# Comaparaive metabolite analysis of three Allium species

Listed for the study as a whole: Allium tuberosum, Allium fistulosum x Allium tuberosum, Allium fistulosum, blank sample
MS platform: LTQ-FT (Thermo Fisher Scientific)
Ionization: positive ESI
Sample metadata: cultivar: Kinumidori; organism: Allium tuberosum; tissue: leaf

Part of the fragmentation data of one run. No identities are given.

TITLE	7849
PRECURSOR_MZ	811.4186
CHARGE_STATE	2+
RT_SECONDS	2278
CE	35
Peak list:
666.0765 11 | 679.8364 30 | 680.5665 23 | 722.4024 6 | 723.0778 7 | 727.8023 5
736.5960 100 | 737.5483 15 | 788.1555 17 | 793.1513 8 | 793.9951 5 | 801.7214 8
1065.5122 7 | 1066.5344 4 | 1164.5737 17 | 1165.5747 10 | 1221.6019 6 | 1222.7327 5

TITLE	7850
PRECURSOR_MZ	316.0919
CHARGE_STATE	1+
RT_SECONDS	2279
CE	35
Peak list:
134.1386 6 | 145.9679 6 | 160.9434 5 | 161.9627 6 | 204.0443 7 | 206.1527 10
214.8826 11 | 246.2229 10 | 250.1419 19 | 252.9023 5 | 255.0699 23 | 258.1273 8
261.0313 100 | 273.0526 31 | 278.2658 7 | 287.0947 5 | 288.0201 39 | 288.9333 12
294.1973 5 | 298.2010 68 | 300.1431 19 | 307.9856 16

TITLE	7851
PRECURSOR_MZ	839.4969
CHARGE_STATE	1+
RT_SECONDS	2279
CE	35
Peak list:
521.5306 4 | 595.5527 18 | 613.4891 100 | 810.7942 5 | 821.4482 14

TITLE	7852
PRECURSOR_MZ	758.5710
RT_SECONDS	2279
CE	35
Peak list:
384.0421 5 | 413.2223 5 | 426.9981 18 | 427.8807 8 | 429.0701 11 | 441.9956 18
443.0195 11 | 443.9725 25 | 478.5132 9 | 482.8313 5 | 502.3673 16 | 516.1236 41
516.9968 24 | 518.0706 100 | 544.1186 6 | 645.8923 7 | 673.9427 5 | 677.7051 5
702.9616 12 | 725.8715 6 | 739.7189 12 | 740.3703 24

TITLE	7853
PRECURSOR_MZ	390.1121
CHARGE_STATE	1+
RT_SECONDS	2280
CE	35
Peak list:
164.8781 9 | 190.1220 7 | 196.9533 13 | 278.1403 9 | 281.9094 8 | 307.9633 100
311.2473 12 | 313.0615 10 | 321.8329 32 | 333.1754 16 | 334.9803 13 | 337.1822 9
340.9319 10 | 344.1340 13 | 346.2050 22 | 362.2686 17 | 371.2022 43 | 372.3023 39
373.2057 10 | 374.9276 33 | 375.9298 19 | 385.7484 14

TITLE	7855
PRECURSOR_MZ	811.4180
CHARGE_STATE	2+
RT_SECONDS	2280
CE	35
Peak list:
666.0796 10 | 680.0665 48 | 680.9807 9 | 722.6396 13 | 736.6041 100 | 737.5654 16
788.1121 18 | 789.1110 4 | 793.5889 9 | 801.7377 7 | 994.3958 5 | 1065.4556 5
1164.5692 16 | 1165.5552 10 | 1221.5150 6

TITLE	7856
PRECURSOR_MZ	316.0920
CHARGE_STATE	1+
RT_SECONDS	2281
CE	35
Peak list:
133.1225 12 | 144.9623 10 | 164.0823 21 | 241.2452 10 | 245.2152 28 | 249.9589 10
251.2223 19 | 261.1157 69 | 270.1417 12 | 270.9242 13 | 273.1603 29 | 274.3102 20
275.1151 15 | 280.1894 12 | 283.1141 29 | 285.7949 18 | 288.1898 87 | 292.3254 32
298.0620 100 | 302.8178 21 | 307.3752 14 | 313.7058 13

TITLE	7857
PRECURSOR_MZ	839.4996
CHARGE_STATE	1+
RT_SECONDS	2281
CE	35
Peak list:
539.4526 4 | 595.4993 16 | 613.5445 100 | 810.7165 9 | 811.5717 7 | 821.4844 14

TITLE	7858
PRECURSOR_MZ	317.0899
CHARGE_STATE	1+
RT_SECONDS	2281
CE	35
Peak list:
111.0286 8 | 151.0790 15 | 205.1282 10 | 228.0213 19 | 247.9833 14 | 252.9800 14
255.1056 19 | 261.0172 100 | 261.8800 20 | 271.1786 37 | 272.2987 19 | 274.1456 22
276.2155 18 | 278.9798 9 | 287.7072 12 | 297.3340 13 | 298.2105 51 | 299.2371 18
300.1534 13 | 301.2669 12 | 308.2421 23 | 309.1688 44

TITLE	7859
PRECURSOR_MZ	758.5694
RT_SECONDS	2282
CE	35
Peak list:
413.2395 7 | 428.2258 7 | 429.1183 25 | 441.9642 21 | 442.9085 19 | 444.0578 13
468.5107 4 | 478.5176 7 | 496.3262 12 | 497.9036 4 | 502.5932 14 | 516.0142 32
517.0262 14 | 518.0596 100 | 585.3184 5 | 586.4047 6 | 660.7376 4 | 679.8123 12
739.7331 13 | 740.3775 16 | 742.9105 7 | 743.6714 11

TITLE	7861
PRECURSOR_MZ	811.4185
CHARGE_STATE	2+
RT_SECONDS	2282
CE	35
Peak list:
665.7927 13 | 666.4435 9 | 680.0792 95 | 680.9808 19 | 722.6299 23 | 728.1161 6
736.2958 100 | 736.9208 75 | 737.5304 24 | 788.1087 29 | 789.0248 8 | 793.2115 16
794.0275 6 | 801.7259 9 | 994.3875 8 | 1065.5370 12 | 1066.5969 8 | 1164.5934 29
1165.5999 14 | 1166.4856 6 | 1221.5222 10 | 1222.6101 9

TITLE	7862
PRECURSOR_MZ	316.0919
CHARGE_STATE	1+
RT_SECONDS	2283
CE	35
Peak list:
134.1170 31 | 162.1382 24 | 163.9888 32 | 174.2257 17 | 201.1304 38 | 219.2534 77
221.7469 38 | 245.0221 27 | 246.2925 33 | 253.2445 22 | 261.2158 72 | 271.0096 17
273.1337 45 | 287.9336 36 | 292.9815 26 | 294.7377 40 | 298.2955 100 | 302.1631 26
304.7169 26 | 306.2529 21 | 307.8192 100 | 308.8062 39

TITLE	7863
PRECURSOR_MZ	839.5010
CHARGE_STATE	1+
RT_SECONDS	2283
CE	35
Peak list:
521.4286 6 | 595.4785 17 | 613.4935 100 | 810.7226 6 | 811.5615 5 | 821.4247 14

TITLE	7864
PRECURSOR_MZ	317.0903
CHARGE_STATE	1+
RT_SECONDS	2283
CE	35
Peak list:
195.0973 14 | 201.1690 13 | 214.1189 17 | 216.0799 12 | 223.0814 17 | 243.1411 12
261.2220 18 | 262.1948 29 | 270.2923 11 | 271.1208 83 | 273.7048 34 | 275.2366 15
276.0494 16 | 279.1095 21 | 280.2428 25 | 289.3523 14 | 289.9693 10 | 294.7831 10
298.1330 100 | 299.2238 59 | 301.1740 8 | 312.1846 11

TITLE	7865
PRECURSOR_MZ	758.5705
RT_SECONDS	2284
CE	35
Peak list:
281.0990 7 | 397.1083 10 | 401.1617 7 | 423.4008 7 | 427.0437 8 | 428.0895 11
428.9040 36 | 442.0624 34 | 443.9294 36 | 447.3495 9 | 478.3701 22 | 496.5190 12
502.7301 12 | 516.1556 28 | 517.3979 54 | 518.0645 100 | 587.2609 20 | 630.1578 12
646.2039 8 | 657.9412 10 | 739.9293 58 | 740.5480 21

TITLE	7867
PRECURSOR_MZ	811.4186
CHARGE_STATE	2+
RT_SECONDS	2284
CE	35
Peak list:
665.8066 11 | 666.5978 9 | 679.9144 57 | 680.6077 43 | 722.6099 25 | 728.0980 9
736.3420 100 | 736.9493 70 | 737.5532 27 | 787.8349 13 | 788.6822 23 | 793.2164 13
794.1291 7 | 801.6957 10 | 994.4663 6 | 1065.4985 11 | 1066.5222 6 | 1164.5223 27
1165.5349 16 | 1166.6565 6 | 1221.6035 9 | 1222.5165 6

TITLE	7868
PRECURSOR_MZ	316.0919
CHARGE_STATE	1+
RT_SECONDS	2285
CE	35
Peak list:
187.1423 19 | 189.1150 9 | 235.1248 8 | 241.0308 10 | 246.2518 9 | 250.0600 14
260.8905 100 | 270.2859 10 | 273.2036 69 | 275.2607 11 | 276.0552 14 | 277.9745 12
279.0881 42 | 286.2510 10 | 288.1737 25 | 289.2084 11 | 294.9728 12 | 297.0994 15
298.3093 62 | 301.8240 13 | 306.7326 24 | 308.7003 19

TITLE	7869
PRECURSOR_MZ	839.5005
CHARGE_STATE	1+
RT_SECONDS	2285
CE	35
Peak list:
521.4455 5 | 595.3629 17 | 613.4556 100 | 810.8030 7 | 811.6089 6 | 821.4482 17

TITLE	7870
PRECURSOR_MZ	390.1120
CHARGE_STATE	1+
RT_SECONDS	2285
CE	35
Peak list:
151.1031 7 | 164.1359 9 | 165.2037 23 | 250.1226 10 | 307.9447 100 | 317.1563 8
319.3118 7 | 321.8588 27 | 334.2599 7 | 343.2053 9 | 345.2230 11 | 345.9412 8
347.1449 10 | 349.1586 8 | 361.0847 10 | 362.0521 11 | 367.1258 17 | 372.1992 57
373.4565 9 | 376.0711 12 | 380.7638 7 | 381.4484 13

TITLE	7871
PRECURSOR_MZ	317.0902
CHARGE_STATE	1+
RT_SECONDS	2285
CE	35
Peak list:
186.8166 10 | 194.9150 10 | 203.8171 9 | 205.1517 11 | 221.1098 20 | 223.0123 15
230.8371 12 | 234.2256 9 | 243.2094 11 | 260.9800 100 | 262.7729 17 | 267.2750 14
271.1046 50 | 272.9447 20 | 274.1389 14 | 279.9752 39 | 289.0926 26 | 297.2519 9
298.1324 85 | 299.0761 51 | 307.2919 16 | 307.9762 16

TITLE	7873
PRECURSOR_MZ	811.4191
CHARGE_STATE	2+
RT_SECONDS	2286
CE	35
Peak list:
665.8013 11 | 666.5707 10 | 680.0655 94 | 680.9755 18 | 722.6607 18 | 723.5521 5
727.6341 6 | 736.3105 85 | 737.0455 100 | 737.9356 5 | 788.0980 32 | 789.0228 8
794.0566 10 | 801.7271 10 | 994.4030 6 | 1065.5096 12 | 1066.5026 7 | 1164.5238 22
1165.5471 14 | 1166.6478 6 | 1221.6387 9 | 1222.6252 7

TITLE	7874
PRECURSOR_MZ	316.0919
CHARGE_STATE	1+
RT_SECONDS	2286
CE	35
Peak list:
177.0618 20 | 179.1023 12 | 179.9650 14 | 233.0550 11 | 237.0135 13 | 242.2349 13
255.2175 12 | 255.8851 19 | 260.9456 100 | 265.0587 18 | 269.8657 12 | 272.0703 13
272.8300 22 | 274.8802 29 | 279.0140 19 | 284.2989 21 | 287.0608 15 | 288.0297 29
297.3547 37 | 298.1238 42 | 300.0677 12 | 306.7457 17

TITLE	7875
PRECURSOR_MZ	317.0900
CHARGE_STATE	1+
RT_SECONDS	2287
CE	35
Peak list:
187.1469 26 | 226.9643 29 | 232.1913 38 | 233.2527 47 | 239.7790 21 | 253.2545 26
261.0997 100 | 262.0104 47 | 271.1362 95 | 273.1169 32 | 274.2632 38 | 275.9586 69
280.3081 41 | 284.7671 58 | 287.1053 44 | 290.0525 26 | 291.1354 22 | 295.2872 49
299.2823 62 | 300.8880 64 | 303.3103 27 | 304.7726 32

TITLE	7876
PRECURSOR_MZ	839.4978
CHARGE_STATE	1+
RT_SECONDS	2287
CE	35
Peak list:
521.5013 5 | 539.5049 4 | 559.1213 6 | 595.5337 17 | 613.4929 100 | 810.7094 9
811.5119 5 | 821.4326 15

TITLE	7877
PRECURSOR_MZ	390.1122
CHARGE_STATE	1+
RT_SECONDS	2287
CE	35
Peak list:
164.1640 17 | 175.9411 9 | 220.8653 11 | 277.0221 18 | 298.1013 17 | 307.9197 100
321.7780 16 | 334.2776 9 | 344.1642 18 | 348.3905 20 | 349.0880 23 | 350.1863 15
351.0342 9 | 353.2039 16 | 354.0170 14 | 357.8625 9 | 366.6906 12 | 371.3178 42
372.2564 75 | 374.9689 19 | 380.4579 35 | 381.2264 15

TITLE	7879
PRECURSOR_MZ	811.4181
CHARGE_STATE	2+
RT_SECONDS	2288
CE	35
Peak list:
666.0868 15 | 679.8264 28 | 680.5797 25 | 722.3513 6 | 723.0081 10 | 727.8022 4
736.6036 100 | 737.4897 19 | 788.1256 16 | 789.0441 4 | 793.1780 6 | 794.1470 4
801.7260 5 | 1065.4553 8 | 1164.5741 16 | 1165.6072 11 | 1166.5621 4 | 1221.5679 8
1222.6243 5

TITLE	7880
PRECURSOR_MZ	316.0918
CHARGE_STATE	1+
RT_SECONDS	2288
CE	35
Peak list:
132.9723 17 | 136.0695 17 | 159.1448 12 | 172.9324 24 | 207.0764 15 | 212.1590 12
221.1121 23 | 231.0930 13 | 240.1292 23 | 243.2582 15 | 246.8666 18 | 250.2246 11
255.1542 32 | 260.9064 100 | 271.9067 39 | 272.9751 34 | 279.1301 34 | 288.1989 59
288.9240 12 | 294.3622 15 | 298.1940 54 | 302.3786 15

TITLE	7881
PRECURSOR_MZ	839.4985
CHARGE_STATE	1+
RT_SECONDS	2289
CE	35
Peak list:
521.4531 5 | 559.3976 4 | 595.5019 18 | 613.4510 100 | 810.7929 6 | 811.4806 4
821.3864 14

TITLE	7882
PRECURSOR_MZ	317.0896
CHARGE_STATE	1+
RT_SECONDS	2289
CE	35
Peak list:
176.9943 12 | 201.1391 16 | 209.2289 11 | 243.2631 10 | 253.1691 10 | 261.0512 88
271.3110 20 | 273.1516 36 | 274.0517 28 | 275.8285 20 | 279.1906 22 | 280.2274 31
283.0068 11 | 288.0623 26 | 288.8221 21 | 289.8827 23 | 294.2315 12 | 298.3318 100
299.1865 19 | 301.2233 17 | 302.1324 10 | 309.1371 30

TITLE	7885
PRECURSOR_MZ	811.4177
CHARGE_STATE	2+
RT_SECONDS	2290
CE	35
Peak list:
666.1353 26 | 680.0685 65 | 681.0464 16 | 722.7053 20 | 723.5696 5 | 728.1199 5
736.3139 74 | 737.1625 100 | 787.8543 17 | 788.5618 15 | 793.1740 12 | 794.0464 5
801.7138 7 | 994.4118 5 | 1065.4998 9 | 1164.5144 22 | 1165.5415 12 | 1166.5914 5
1221.5890 9 | 1222.5354 8
